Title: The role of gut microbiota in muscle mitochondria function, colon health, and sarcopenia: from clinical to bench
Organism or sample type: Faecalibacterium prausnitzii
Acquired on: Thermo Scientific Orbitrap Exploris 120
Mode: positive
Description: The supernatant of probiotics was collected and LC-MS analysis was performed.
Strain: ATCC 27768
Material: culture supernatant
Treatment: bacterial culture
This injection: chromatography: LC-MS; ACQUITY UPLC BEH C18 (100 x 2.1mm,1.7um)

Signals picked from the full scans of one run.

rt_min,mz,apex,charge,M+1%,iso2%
2.33,581.7,4.8e5,-,-,-
2.33,414.3,4.3e5,-,-,-
2.33,445.2,4.0e5,-,-,-
2.33,567.0,3.8e5,-,-,-
2.33,445.7,2.5e5,-,-,-
2.34,352.2,1.7e6,-,-,-
2.34,345.1,1.1e6,-,-,-
2.34,135.1,9.9e5,-,-,-
2.34,455.2,9.8e5,1,34,-
2.34,101.3,7.3e5,-,-,-
2.34,247.1,5.6e5,-,-,-
2.34,191.1,4.6e5,-,-,-
2.34,582.1,4.3e5,-,-,-
2.34,864.0,4.1e5,-,-,-
2.34,567.4,4.0e5,-,-,-
2.34,221.1,4.0e5,-,-,-
2.34,582.4,3.9e5,-,-,-
2.34,101.4,3.8e5,-,-,-
2.34,732.4,3.7e5,-,-,-
2.34,446.2,3.4e5,-,-,-
2.34,841.5,3.0e5,1,47,-
2.36,927.4,2.7e6,1,48,23
2.36,98.8,2.5e6,-,-,-
2.36,365.2,2.2e6,-,-,-
2.36,538.3,1.8e6,1,27,-
2.36,167.1,1.6e6,-,-,-
2.36,98.9,1.2e6,-,-,-
2.36,201.1,1.1e6,-,-,-
2.36,613.4,9.0e5,-,-,-
2.36,528.3,8.8e5,-,-,-
2.36,760.5,7.6e5,-,-,-
2.36,524.3,7.2e5,-,-,-
2.36,669.4,7.1e5,1,49,-
2.36,496.3,7.1e5,-,-,-
2.36,401.3,7.0e5,-,-,-
2.36,596.3,4.7e5,-,-,-
2.36,260.2,4.6e5,-,-,-
2.36,482.3,4.5e5,-,-,-
2.36,716.4,4.4e5,-,-,-
2.36,687.4,4.1e5,1,46,-
